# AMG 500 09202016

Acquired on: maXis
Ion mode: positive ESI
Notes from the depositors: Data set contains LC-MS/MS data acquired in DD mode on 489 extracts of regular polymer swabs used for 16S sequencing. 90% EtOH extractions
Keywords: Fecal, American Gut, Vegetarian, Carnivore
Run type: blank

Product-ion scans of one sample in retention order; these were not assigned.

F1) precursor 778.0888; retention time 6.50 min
{"peakList": [[172.121, 4], [182.966, 7], [221.985, 4], [243.942, 15], [245.936, 8], [246.921, 8], [368.989, 4], [429.951, 10], [449.962, 6], [541.996, 5], [561.990, 7], [693.993, 100], [694.989, 16], [736.030, 21], [775.452, 4], [776.511, 5]]}

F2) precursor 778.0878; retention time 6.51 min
{"peakList": [[153.001, 5], [220.963, 5], [234.966, 5], [241.942, 6], [243.939, 19], [244.929, 11], [246.920, 5], [297.937, 7], [315.938, 7], [317.935, 14], [429.949, 5], [541.968, 8], [561.971, 13], [693.992, 100], [694.987, 11], [718.502, 5], [736.039, 25], [737.036, 5]]}

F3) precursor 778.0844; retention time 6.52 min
{"peakList": [[175.984, 8], [182.967, 5], [234.966, 5], [241.948, 6], [243.942, 11], [244.928, 6], [248.917, 5], [297.930, 6], [317.934, 5], [332.980, 5], [429.953, 4], [449.958, 6], [561.978, 12], [693.989, 100], [694.989, 13], [736.045, 18], [776.523, 5], [778.086, 8]]}

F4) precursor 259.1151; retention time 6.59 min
{"peakList": [[83.054, 6], [89.059, 5], [103.076, 6], [135.117, 5], [156.173, 3], [203.143, 6], [218.801, 3], [220.233, 3], [240.232, 4], [240.271, 5], [241.195, 5], [257.245, 4], [259.112, 100]]}

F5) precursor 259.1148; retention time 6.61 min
{"peakList": [[139.111, 3], [204.182, 3], [221.220, 3], [240.161, 3], [240.236, 3], [257.100, 3], [257.202, 4], [259.115, 100]]}

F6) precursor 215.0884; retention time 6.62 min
{"peakList": [[131.088, 3], [215.088, 100]]}

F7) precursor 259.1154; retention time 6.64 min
{"peakList": [[238.045, 5], [256.159, 7], [259.114, 100]]}

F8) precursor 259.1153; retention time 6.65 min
{"peakList": [[90.057, 90], [159.114, 85], [172.038, 87], [230.258, 85], [257.227, 77], [257.305, 100]]}

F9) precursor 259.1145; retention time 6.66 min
{"peakList": [[86.096, 2], [96.087, 2], [126.052, 2], [135.118, 5], [153.160, 1], [186.159, 3], [191.170, 3], [219.151, 3], [259.113, 100]]}

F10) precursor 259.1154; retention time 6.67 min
{"peakList": [[84.042, 5], [135.045, 5], [214.115, 4], [257.102, 4], [259.115, 100]]}

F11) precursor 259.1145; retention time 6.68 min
{"peakList": [[83.085, 4], [86.064, 7], [135.114, 5], [154.126, 5], [175.021, 6], [221.187, 5], [257.250, 4], [259.115, 100]]}

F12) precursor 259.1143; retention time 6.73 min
{"peakList": [[89.057, 6], [135.113, 4], [151.113, 4], [175.064, 5], [189.126, 4], [213.112, 2], [257.095, 8], [259.115, 100]]}

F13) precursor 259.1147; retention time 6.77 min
{"peakList": [[117.067, 6], [169.156, 8], [192.885, 4], [230.245, 9], [259.114, 100]]}

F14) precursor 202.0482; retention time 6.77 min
{"peakList": [[87.032, 34], [133.987, 13], [135.120, 10], [155.979, 35], [202.048, 100]]}

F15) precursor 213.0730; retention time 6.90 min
{"peakList": [[97.103, 8], [123.080, 10], [167.107, 17], [170.055, 7], [172.170, 9], [195.114, 5], [196.123, 8], [213.074, 100]]}

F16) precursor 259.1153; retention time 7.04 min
{"peakList": [[84.045, 5], [161.063, 4], [174.048, 5], [190.872, 5], [259.115, 100]]}

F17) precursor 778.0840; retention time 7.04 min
{"peakList": [[234.958, 5], [243.943, 11], [246.927, 8], [264.932, 4], [541.965, 8], [693.990, 100], [694.994, 11], [736.042, 26]]}

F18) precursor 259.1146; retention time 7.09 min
{"peakList": [[83.086, 11], [253.882, 9], [257.298, 6], [259.116, 100]]}

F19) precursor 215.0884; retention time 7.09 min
{"peakList": [[213.078, 3], [215.089, 100]]}

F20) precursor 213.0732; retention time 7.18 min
{"peakList": [[98.057, 10], [103.945, 9], [133.085, 7], [166.123, 6], [213.073, 100]]}

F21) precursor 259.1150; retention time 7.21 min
{"peakList": [[83.085, 6], [101.063, 4], [163.078, 4], [240.229, 4], [259.114, 100]]}

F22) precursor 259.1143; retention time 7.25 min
{"peakList": [[157.813, 5], [172.116, 4], [173.015, 4], [257.095, 3], [257.237, 3], [257.269, 3], [259.113, 100]]}

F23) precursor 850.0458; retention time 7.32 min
{"peakList": [[245.938, 11], [675.982, 11], [808.000, 100], [809.004, 19], [850.048, 12]]}

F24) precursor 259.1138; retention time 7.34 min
{"peakList": [[121.098, 5], [196.081, 3], [201.095, 5], [257.257, 5], [259.115, 100]]}

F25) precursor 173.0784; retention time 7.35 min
{"peakList": [[85.030, 14], [85.081, 3], [149.960, 9], [173.076, 100]]}

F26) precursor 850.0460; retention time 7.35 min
{"peakList": [[212.916, 5], [227.929, 5], [243.942, 5], [245.938, 9], [246.921, 6], [563.964, 7], [675.981, 20], [808.000, 100], [809.007, 12], [850.048, 6]]}

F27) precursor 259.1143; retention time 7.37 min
{"peakList": [[230.242, 6], [234.941, 5], [241.150, 6], [257.269, 6], [259.112, 100]]}

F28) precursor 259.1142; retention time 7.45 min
{"peakList": [[121.102, 4], [138.981, 2], [155.006, 3], [240.229, 3], [247.886, 4], [257.303, 5], [259.114, 100]]}

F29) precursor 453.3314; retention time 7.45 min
{"peakList": [[187.037, 48], [188.039, 6], [205.047, 13], [243.235, 4], [298.109, 3], [408.418, 2], [415.321, 3], [433.321, 2], [436.389, 3], [436.420, 6], [447.803, 3], [451.223, 2], [451.318, 4], [453.334, 100]]}

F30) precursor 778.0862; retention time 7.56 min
{"peakList": [[243.940, 6], [317.936, 6], [449.953, 5], [561.966, 7], [693.991, 100], [694.992, 15], [736.039, 45], [737.029, 6], [778.093, 12]]}

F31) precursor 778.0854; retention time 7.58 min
{"peakList": [[241.946, 6], [243.943, 12], [297.938, 8], [429.963, 6], [449.962, 5], [561.972, 10], [693.989, 100], [695.000, 14], [736.039, 16]]}

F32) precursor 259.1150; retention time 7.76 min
{"peakList": [[145.108, 4], [183.115, 4], [185.133, 5], [199.172, 11], [201.837, 2], [226.063, 3], [231.800, 10], [257.092, 2], [259.114, 100]]}

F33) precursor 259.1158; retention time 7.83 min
{"peakList": [[81.072, 8], [109.100, 9], [160.088, 4], [197.150, 12], [214.076, 9], [230.251, 9], [240.232, 9], [259.117, 100]]}

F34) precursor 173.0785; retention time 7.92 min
{"peakList": [[99.046, 12], [103.959, 14], [154.969, 6], [173.079, 100]]}

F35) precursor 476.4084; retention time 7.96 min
{"peakList": [[98.985, 100], [116.997, 7], [147.121, 6], [151.079, 7], [152.081, 6], [165.090, 5], [167.068, 14], [168.077, 6], [221.115, 6], [245.144, 6], [363.170, 9], [365.171, 6], [413.335, 4], [414.333, 4], [419.229, 4], [431.358, 58], [432.358, 24]]}

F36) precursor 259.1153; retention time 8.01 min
{"peakList": [[146.061, 7], [175.148, 8], [212.168, 12], [219.859, 4], [230.249, 13], [257.097, 8], [259.115, 100]]}

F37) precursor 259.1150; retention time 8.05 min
{"peakList": [[230.243, 100]]}

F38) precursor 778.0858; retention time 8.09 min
{"peakList": [[225.929, 5], [243.941, 15], [245.938, 6], [264.931, 4], [317.930, 6], [335.949, 4], [561.966, 7], [693.990, 100], [694.987, 15], [736.042, 24], [737.039, 4]]}

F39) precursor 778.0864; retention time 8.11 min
{"peakList": [[233.977, 5], [236.964, 4], [243.940, 16], [315.941, 7], [317.935, 11], [429.954, 5], [449.958, 6], [561.970, 7], [693.992, 100], [694.992, 16], [736.040, 22]]}

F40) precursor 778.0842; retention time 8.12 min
{"peakList": [[99.080, 4], [243.942, 5], [317.936, 7], [429.954, 6], [561.966, 11], [693.992, 100], [694.997, 20], [696.005, 4], [736.037, 31], [737.033, 9], [778.076, 7]]}

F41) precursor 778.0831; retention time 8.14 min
{"peakList": [[81.030, 4], [98.984, 5], [243.939, 15], [246.920, 4], [297.931, 5], [317.938, 5], [429.949, 11], [449.960, 9], [541.961, 6], [561.966, 10], [693.991, 100], [694.994, 17], [736.038, 37], [737.031, 5]]}

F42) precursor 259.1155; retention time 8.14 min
{"peakList": [[240.231, 4], [259.112, 100]]}

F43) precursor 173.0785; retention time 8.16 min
{"peakList": [[128.112, 22], [131.062, 14], [173.080, 100]]}

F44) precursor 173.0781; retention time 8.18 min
{"peakList": [[85.029, 4], [133.051, 11], [156.074, 11], [173.078, 100]]}

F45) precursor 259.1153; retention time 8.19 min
{"peakList": [[99.084, 4], [121.880, 2], [122.095, 1], [135.116, 4], [199.168, 5], [229.144, 4], [257.102, 2], [259.113, 100]]}

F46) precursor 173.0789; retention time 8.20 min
{"peakList": [[87.045, 8], [109.105, 15], [158.072, 6], [173.080, 100]]}

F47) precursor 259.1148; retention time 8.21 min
{"peakList": [[127.101, 6], [135.095, 7], [151.054, 5], [217.139, 4], [224.889, 8], [232.019, 5], [233.281, 6], [259.114, 100]]}

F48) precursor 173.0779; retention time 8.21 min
{"peakList": [[130.063, 12], [138.059, 7], [173.079, 100]]}

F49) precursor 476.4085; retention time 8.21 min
{"peakList": [[98.984, 80], [137.060, 11], [151.072, 5], [165.052, 10], [167.065, 16], [193.085, 5], [431.351, 100], [432.361, 16], [435.360, 4]]}

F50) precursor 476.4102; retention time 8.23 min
{"peakList": [[91.056, 5], [98.984, 100], [116.993, 9], [151.073, 4], [167.073, 29], [168.074, 5], [189.089, 5], [207.093, 4], [267.167, 6], [365.166, 6], [431.309, 6], [431.355, 60], [432.353, 11]]}

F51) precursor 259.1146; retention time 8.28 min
{"peakList": [[138.098, 5], [223.166, 6], [230.244, 4], [256.283, 4], [259.115, 100]]}

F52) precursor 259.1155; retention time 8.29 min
{"peakList": [[83.046, 5], [214.893, 4], [230.247, 4], [257.080, 6], [257.267, 5], [259.114, 100]]}

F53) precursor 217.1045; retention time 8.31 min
{"peakList": [[126.970, 3], [139.111, 5], [217.102, 100]]}

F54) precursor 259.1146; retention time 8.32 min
{"peakList": [[95.083, 4], [141.067, 3], [149.134, 2], [177.088, 3], [181.159, 3], [230.083, 3], [259.114, 100]]}

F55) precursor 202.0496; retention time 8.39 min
{"peakList": [[87.031, 10], [131.081, 11], [134.070, 18], [149.962, 12], [202.048, 100]]}

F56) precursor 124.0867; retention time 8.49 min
{"peakList": [[83.061, 11], [124.086, 100]]}

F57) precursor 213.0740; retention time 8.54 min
{"peakList": [[171.082, 15], [172.085, 12], [184.932, 15], [196.125, 9], [213.074, 100]]}

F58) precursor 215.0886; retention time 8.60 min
{"peakList": [[135.080, 3], [215.088, 100]]}

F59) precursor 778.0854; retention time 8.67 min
{"peakList": [[243.939, 6], [245.937, 4], [246.921, 8], [317.939, 4], [429.953, 5], [449.956, 5], [561.969, 6], [693.991, 100], [694.996, 15], [736.038, 23], [778.095, 4]]}

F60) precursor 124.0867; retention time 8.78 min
{"peakList": [[84.052, 7], [94.298, 3], [124.087, 100]]}

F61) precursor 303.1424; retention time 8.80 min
{"peakList": [[84.046, 7], [109.063, 5], [117.089, 5], [135.119, 5], [144.098, 7], [201.069, 4], [237.262, 5], [241.184, 8], [301.123, 38], [301.166, 14], [303.140, 100]]}

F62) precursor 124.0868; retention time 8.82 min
{"peakList": [[83.060, 17], [124.087, 100]]}

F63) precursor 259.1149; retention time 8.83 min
{"peakList": [[127.040, 4], [256.748, 2], [257.268, 5], [259.114, 100]]}

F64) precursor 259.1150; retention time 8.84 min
{"peakList": [[121.103, 4], [183.116, 3], [186.218, 3], [212.220, 5], [240.239, 4], [242.097, 3], [257.100, 7], [257.261, 11], [257.293, 3], [259.115, 100]]}

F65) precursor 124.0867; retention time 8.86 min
{"peakList": [[83.061, 6], [124.087, 100]]}

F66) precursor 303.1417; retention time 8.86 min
{"peakList": [[81.067, 8], [91.062, 11], [113.065, 8], [147.114, 10], [160.109, 9], [161.093, 6], [189.168, 9], [203.066, 11], [228.196, 6], [283.206, 8], [285.152, 6], [286.080, 7], [287.195, 4], [301.125, 50], [303.141, 100]]}

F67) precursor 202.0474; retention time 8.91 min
{"peakList": [[85.065, 15], [87.032, 22], [114.950, 10], [121.100, 10], [156.178, 9], [202.050, 100]]}

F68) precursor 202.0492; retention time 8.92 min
{"peakList": [[87.029, 18], [133.074, 14], [137.965, 9], [155.977, 21], [156.968, 6], [177.961, 13], [202.049, 100]]}

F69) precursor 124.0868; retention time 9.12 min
{"peakList": [[83.063, 12], [124.086, 100]]}

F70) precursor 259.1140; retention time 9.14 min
{"peakList": [[232.163, 7], [257.096, 17], [259.114, 100]]}

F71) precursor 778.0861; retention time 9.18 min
{"peakList": [[225.930, 4], [243.940, 14], [245.939, 5], [246.922, 9], [297.932, 5], [317.937, 8], [409.946, 5], [429.949, 8], [449.954, 5], [541.963, 5], [561.974, 18], [693.991, 100], [695.000, 15], [736.040, 31]]}

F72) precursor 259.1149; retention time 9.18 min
{"peakList": [[190.110, 5], [257.105, 7], [259.116, 100]]}

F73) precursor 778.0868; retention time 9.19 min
{"peakList": [[243.944, 6], [244.928, 4], [245.939, 5], [246.918, 7], [297.932, 4], [449.958, 8], [561.969, 5], [579.985, 5], [693.990, 100], [694.990, 16], [736.037, 43], [737.041, 9], [778.090, 7]]}

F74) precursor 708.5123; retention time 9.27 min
{"peakList": [[251.046, 8], [327.077, 27], [383.140, 24], [439.204, 36], [440.208, 14], [495.266, 72], [496.266, 25], [497.271, 4], [551.329, 18], [552.335, 8], [579.982, 7], [607.391, 20], [608.395, 7], [663.456, 100], [664.456, 46], [665.461, 6], [708.509, 14]]}
